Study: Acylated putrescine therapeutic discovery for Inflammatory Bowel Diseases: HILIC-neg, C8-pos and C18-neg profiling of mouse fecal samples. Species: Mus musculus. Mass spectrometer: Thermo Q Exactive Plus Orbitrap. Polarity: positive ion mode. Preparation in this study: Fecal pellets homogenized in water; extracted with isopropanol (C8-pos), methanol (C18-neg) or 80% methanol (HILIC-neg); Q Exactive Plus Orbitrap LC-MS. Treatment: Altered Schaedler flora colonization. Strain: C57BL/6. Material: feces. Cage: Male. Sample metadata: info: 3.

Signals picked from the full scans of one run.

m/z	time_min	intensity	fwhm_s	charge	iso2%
252.084	0.65	4.8e5	3	-	-
293.084	0.65	2.3e5	5	-	-
437.126	0.66	4.4e5	5	-	-
269.112	0.66	4.3e5	7	-	-
234.085	0.66	4.3e5	3	-	-
256.176	0.67	7.7e5	5	1	-
248.100	0.67	6.2e5	2	-	-
268.117	0.67	2.8e5	8	-	-
284.196	0.67	4.6e5	8	-	-
249.084	0.68	5.0e5	3	-	-
334.092	0.68	4.0e5	9	-	-
272.124	0.68	4.3e5	6	-	-
266.123	0.68	3.1e5	6	-	-
481.194	0.68	2.9e5	6	-	-
253.118	0.68	2.2e5	7	-	-
307.165	0.69	4.2e5	9	-	-
237.123	0.69	2.6e5	4	-	-
230.102	0.69	8.5e5	6	-	-
242.100	0.69	8.2e5	6	-	-
276.108	0.69	6.0e5	4	-	-
270.134	0.69	3.9e5	4	-	-
298.089	0.69	3.8e5	5	-	-
280.165	0.69	3.3e5	8	-	-
285.155	0.69	3.2e5	6	-	-
346.137	0.69	2.9e5	5	-	-
275.139	0.69	2.3e5	4	-	-
305.161	0.69	2.2e5	3	-	-
290.134	0.69	2.0e5	2	-	-
324.155	0.69	1.0e6	4	-	-
322.212	0.69	9.9e5	4	-	-
269.131	0.69	6.6e5	3	-	-
255.134	0.69	6.4e5	10	-	-
344.181	0.69	6.3e5	3	-	-
358.197	0.69	6.3e5	3	-	-
348.155	0.69	6.0e5	4	1	-
304.176	0.69	5.8e5	5	-	-
225.123	0.69	5.6e5	10	-	-
232.154	0.69	5.0e5	3	-	-
261.144	0.69	4.7e5	3	-	-
388.254	0.69	4.5e5	3	-	-
243.134	0.69	4.3e5	9	-	-
600.290	0.69	4.2e5	4	-	-
512.269	0.69	4.1e5	2	-	-
357.213	0.69	4.0e5	4	-	-
267.170	0.69	4.0e5	3	-	-
360.191	0.69	4.0e5	3	-	-
399.260	0.69	4.0e5	4	-	-
242.186	0.69	3.9e5	5	-	-
540.327	0.69	3.8e5	4	-	-
279.170	0.69	3.8e5	4	-	-
366.180	0.69	3.7e5	3	-	-
319.201	0.69	3.7e5	3	-	-
397.207	0.69	3.6e5	4	-	-
299.160	0.69	3.6e5	8	-	-
254.102	0.69	3.4e5	5	-	-
386.238	0.69	3.4e5	3	-	-
288.191	0.69	3.3e5	3	-	-
369.177	0.69	3.3e5	3	-	-
652.411	0.69	3.3e5	3	-	-
387.189	0.69	3.2e5	3	-	-
309.181	0.69	3.2e5	4	-	-
355.186	0.69	3.2e5	3	-	-
332.181	0.69	3.0e5	3	-	-
260.160	0.69	3.0e5	3	-	-
325.175	0.69	3.0e5	3	-	-
256.190	0.69	2.9e5	4	-	-
277.118	0.69	2.9e5	4	-	-
226.118	0.69	2.8e5	6	-	-
302.207	0.69	2.7e5	3	-	-
382.197	0.69	2.7e5	2	-	-
246.133	0.69	2.5e5	10	-	-
273.144	0.69	2.5e5	10	-	-
457.196	0.69	2.5e5	3	-	-
281.092	0.69	2.5e5	5	-	-
257.149	0.69	2.5e5	4	-	-
353.081	0.69	2.4e5	3	-	-
282.144	0.69	2.4e5	3	-	-
264.170	0.69	2.3e5	3	-	-
342.155	0.69	2.3e5	2	-	-
400.220	0.69	2.1e5	4	-	-
249.160	0.69	2.1e5	2	-	-
618.238	0.70	1.2e6	2	1	-
278.232	0.70	1.2e6	3	1	-
265.154	0.70	1.2e6	5	-	-
521.159	0.70	1.2e6	3	1	-
359.163	0.70	1.2e6	3	1	-
377.145	0.70	1.2e6	3	-	-
290.160	0.70	1.1e6	4	-	-
727.350	0.70	1.1e6	2	1	-
294.154	0.70	1.0e6	3	-	-
303.133	0.70	1.0e6	4	1	-
292.248	0.70	1.0e6	3	-	-
462.267	0.70	1.0e6	3	1	-
247.128	0.70	9.4e5	3	-	-
286.140	0.70	9.3e5	3	-	-
281.149	0.70	9.2e5	9	-	-
324.191	0.70	9.1e5	4	-	-
231.170	0.70	9.1e5	3	-	-
452.192	0.70	9.1e5	3	-	-
367.150	0.70	9.0e5	3	-	-
310.176	0.70	8.9e5	4	-	-
518.261	0.70	8.6e5	4	1	-
407.228	0.70	8.4e5	4	-	-
394.150	0.70	8.1e5	4	-	-
304.150	0.70	7.9e5	3	-	-
306.264	0.70	7.9e5	3	-	-
447.236	0.70	7.9e5	3	-	-
326.171	0.70	7.5e5	3	-	-
476.306	0.70	7.2e5	2	-	-
529.294	0.70	7.1e5	3	1	-
609.251	0.70	6.8e5	3	-	-
520.332	0.70	6.8e5	3	-	-
260.222	0.70	6.7e5	3	-	-
279.134	0.70	6.7e5	4	-	-
564.359	0.70	6.7e5	3	-	-
318.166	0.70	6.7e5	3	-	-
326.207	0.70	6.6e5	4	-	-
276.144	0.70	6.6e5	3	-	-
336.191	0.70	6.3e5	3	-	-
516.153	0.70	6.2e5	3	-	-
239.139	0.70	6.2e5	4	-	-
435.165	0.70	6.1e5	3	-	-
531.310	0.70	6.0e5	3	1	-
538.281	0.70	5.9e5	3	1	-
357.178	0.70	5.9e5	4	-	-
295.165	0.70	5.9e5	3	-	-
281.112	0.70	5.8e5	7	-	-
340.186	0.70	5.7e5	3	-	-
375.190	0.70	5.6e5	3	-	-
229.118	0.70	5.6e5	3	-	-
320.197	0.70	5.5e5	4	-	-
335.160	0.70	5.5e5	4	-	-
289.139	0.70	5.5e5	9	-	-
453.343	0.70	5.4e5	3	-	-
321.217	0.70	5.4e5	2	-	-
432.280	0.70	5.3e5	3	-	-
350.207	0.70	5.2e5	4	-	-
354.202	0.70	5.2e5	9	-	-
395.202	0.70	5.1e5	3	-	-
410.174	0.70	5.0e5	3	-	-
352.223	0.70	4.9e5	3	-	-
339.155	0.70	4.9e5	3	-	-
240.123	0.70	4.9e5	8	-	-
361.172	0.70	4.8e5	3	-	-
368.218	0.70	4.7e5	8	-	-
253.155	0.70	4.6e5	3	-	-
296.160	0.70	4.6e5	3	-	-
334.212	0.70	4.5e5	3	-	-
535.275	0.70	4.5e5	3	-	-
343.161	0.70	4.4e5	3	-	-
294.100	0.70	4.4e5	6	-	-
569.293	0.70	4.3e5	2	-	-
364.222	0.70	4.3e5	3	-	-
330.166	0.70	4.2e5	3	-	-
366.202	0.70	4.2e5	3	-	-
293.149	0.70	4.2e5	3	-	-
245.186	0.70	4.2e5	3	-	-
328.223	0.70	4.1e5	3	-	-
400.254	0.70	4.1e5	3	-	-
328.139	0.70	4.1e5	3	-	-
596.255	0.70	4.1e5	2	-	-
425.191	0.70	4.1e5	2	-	-
425.239	0.70	4.0e5	3	-	-
322.176	0.70	4.0e5	4	-	-
395.181	0.70	3.9e5	3	-	-
879.381	0.70	3.9e5	3	-	-
514.284	0.70	3.9e5	3	-	-
608.385	0.70	3.9e5	3	-	-
316.150	0.70	3.9e5	4	-	-
414.202	0.70	3.9e5	4	-	-
300.191	0.70	3.8e5	3	-	-
306.181	0.70	3.8e5	4	-	-
344.227	0.70	3.8e5	3	-	-
332.197	0.70	3.8e5	3	-	-
598.336	0.70	3.7e5	2	-	-
356.227	0.70	3.7e5	3	-	-
520.270	0.70	3.6e5	3	-	-
427.219	0.70	3.6e5	3	-	-
362.217	0.70	3.6e5	3	-	-
515.285	0.70	3.6e5	3	-	-
404.228	0.70	3.6e5	3	-	-
515.315	0.70	3.5e5	3	-	-
235.144	0.70	3.5e5	3	-	-
352.186	0.70	3.5e5	4	-	-
338.170	0.70	3.5e5	4	-	-
401.203	0.70	3.5e5	4	-	-
334.160	0.70	3.5e5	3	-	-
377.191	0.70	3.4e5	3	-	-
381.212	0.70	3.4e5	3	-	-
392.228	0.70	3.4e5	4	-	-
365.191	0.70	3.4e5	4	-	-
312.155	0.70	3.4e5	3	-	-
414.168	0.70	3.4e5	3	-	-
280.118	0.70	3.4e5	3	-	-
285.144	0.70	3.3e5	7	-	-
295.115	0.70	3.3e5	6	-	-
380.217	0.70	3.3e5	5	-	-
251.137	0.70	3.3e5	7	-	-
348.176	0.70	3.3e5	3	-	-
317.113	0.70	3.3e5	5	-	-
